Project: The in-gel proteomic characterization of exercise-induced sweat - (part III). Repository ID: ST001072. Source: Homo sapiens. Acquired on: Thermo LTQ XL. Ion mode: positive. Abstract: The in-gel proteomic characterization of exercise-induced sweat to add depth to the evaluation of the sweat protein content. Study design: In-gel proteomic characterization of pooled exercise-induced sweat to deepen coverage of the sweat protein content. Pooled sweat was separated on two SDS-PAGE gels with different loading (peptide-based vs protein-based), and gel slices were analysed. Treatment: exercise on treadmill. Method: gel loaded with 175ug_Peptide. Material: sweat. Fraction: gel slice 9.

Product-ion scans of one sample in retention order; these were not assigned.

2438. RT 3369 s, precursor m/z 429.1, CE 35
strong (>30%): 341.1 410.3 411.1
medium (5-30%): 334.4 335.1 385.0 388.0 393.0 409.1 412.1

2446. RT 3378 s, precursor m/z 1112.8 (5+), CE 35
strong (>30%): 1049.6 1053.3 1075.7 1093.9 1094.5 1171.8 1220.9 1225.0 1281.6 1437.7

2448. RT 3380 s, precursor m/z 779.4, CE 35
strong (>30%): 664.9 742.9 760.6 761.4 762.4
medium (5-30%): 643.1 664.3 666.3 751.5 758.7

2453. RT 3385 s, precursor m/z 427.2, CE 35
strong (>30%): 409.0
medium (5-30%): 313.0 333.0 367.3 382.9 385.9 391.2 399.1 407.1 410.0

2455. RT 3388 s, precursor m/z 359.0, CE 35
strong (>30%): 340.3 341.0
medium (5-30%): 314.5 316.4 317.9 323.0 331.1 339.0 342.1
weak (<5%): 359.2

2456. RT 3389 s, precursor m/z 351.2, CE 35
strong (>30%): 333.2
medium (5-30%): 225.2 275.3 291.2 293.2 305.2 307.2 315.1 331.1 334.1

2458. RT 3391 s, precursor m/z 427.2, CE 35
strong (>30%): 409.3
medium (5-30%): 367.0 368.0 380.9 382.9 385.9 391.1 407.1 408.3
weak (<5%): 339.0

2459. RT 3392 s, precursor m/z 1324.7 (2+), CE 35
strong (>30%): 720.5 980.6 1127.6 1259.6 1274.6 1389.7 1390.7 1502.8 1832.2 1928.9

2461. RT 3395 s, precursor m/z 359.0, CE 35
strong (>30%): 340.9
medium (5-30%): 269.0 270.1 271.0 314.5 323.1 339.0 358.8
weak (<5%): 318.2 342.1

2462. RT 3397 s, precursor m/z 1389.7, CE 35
strong (>30%): 504.4 1243.5 1260.8 1274.6 1371.8
medium (5-30%): 946.6 1096.7 1352.5 1369.3 1372.7

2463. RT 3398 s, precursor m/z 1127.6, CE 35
strong (>30%): 1013.0 1108.3 1109.2
medium (5-30%): 504.1 683.5 990.9 1045.1 1090.7 1100.7 1106.9

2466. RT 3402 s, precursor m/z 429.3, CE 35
strong (>30%): 341.0 410.4 411.2
medium (5-30%): 335.0 358.3 371.0 385.2 393.1 409.0 412.2

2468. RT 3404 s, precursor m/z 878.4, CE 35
strong (>30%): 842.0 850.5 859.2 860.3 861.5
medium (5-30%): 764.3 818.9 833.3 857.3 857.9

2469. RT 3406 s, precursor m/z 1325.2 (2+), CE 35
strong (>30%): 980.4 1127.7 1210.1 1288.5 1304.0 1389.5 1831.9
medium (5-30%): 918.7 1128.9 1503.2

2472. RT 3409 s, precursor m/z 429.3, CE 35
strong (>30%): 341.0 410.3 411.1
medium (5-30%): 334.8 385.1 387.2 393.1 401.2 409.2 412.0

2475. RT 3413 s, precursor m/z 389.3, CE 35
strong (>30%): 335.2 353.2 371.1
medium (5-30%): 271.1 317.2
weak (<5%): 245.3 253.2 295.1 345.1 372.2

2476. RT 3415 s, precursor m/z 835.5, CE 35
strong (>30%): 429.4 816.8 817.5
medium (5-30%): 699.3 721.2 771.9 775.6 797.0 799.1 815.1

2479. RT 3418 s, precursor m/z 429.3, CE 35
strong (>30%): 341.1 410.6 411.3
medium (5-30%): 334.9 358.4 382.9 385.2 393.0 409.0 412.1

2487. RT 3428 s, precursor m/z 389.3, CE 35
strong (>30%): 353.2 371.1
medium (5-30%): 271.2 335.3
weak (<5%): 295.2 303.2 307.2 345.0 369.1 372.1

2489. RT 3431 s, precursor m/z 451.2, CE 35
strong (>30%): 433.1
medium (5-30%): 357.0 395.3 407.1 415.1 434.2
weak (<5%): 351.5 409.9 423.1 430.9

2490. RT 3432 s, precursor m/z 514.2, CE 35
strong (>30%): 429.3 451.2 495.2 496.1
medium (5-30%): 454.6 470.2 473.0 478.1 494.1 497.2

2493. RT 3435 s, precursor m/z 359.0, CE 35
strong (>30%): 341.0
medium (5-30%): 264.9 269.0 314.8 317.9 327.0 339.0 340.3 342.1 359.0

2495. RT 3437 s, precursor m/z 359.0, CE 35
strong (>30%): 341.0
medium (5-30%): 269.0 315.0 322.9 326.9 339.2 342.0 359.0
weak (<5%): 270.0 331.2

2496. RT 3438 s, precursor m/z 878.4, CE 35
strong (>30%): 765.3 860.2 861.4
medium (5-30%): 764.0 832.0 842.2 843.4 850.5 857.9 859.2

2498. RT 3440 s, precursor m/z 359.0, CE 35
strong (>30%): 340.5 341.1
medium (5-30%): 265.0 270.1 312.8 315.1 318.1 327.0 339.1 358.7

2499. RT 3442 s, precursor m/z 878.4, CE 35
strong (>30%): 763.7 765.2 850.4 859.2 860.2 861.5
medium (5-30%): 818.9 833.5 842.2 857.9

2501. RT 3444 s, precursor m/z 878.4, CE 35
strong (>30%): 764.2 765.4 850.5 859.7 860.7 861.6
medium (5-30%): 815.9 831.9 841.8 842.5

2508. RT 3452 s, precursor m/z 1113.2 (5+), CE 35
strong (>30%): 932.6 959.0 1053.3 1090.6 1094.5 1095.2 1196.1 1201.7 1225.2 1438.3

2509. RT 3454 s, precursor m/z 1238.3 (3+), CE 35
strong (>30%): 1207.6 1218.0 1219.4 1220.2 1361.1 1497.0 1604.8
medium (5-30%): 1064.3 1202.2 1539.8

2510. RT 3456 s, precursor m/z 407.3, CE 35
strong (>30%): 389.1
medium (5-30%): 312.9 353.2 362.8 366.0 371.1 379.0 387.1 388.5 390.1
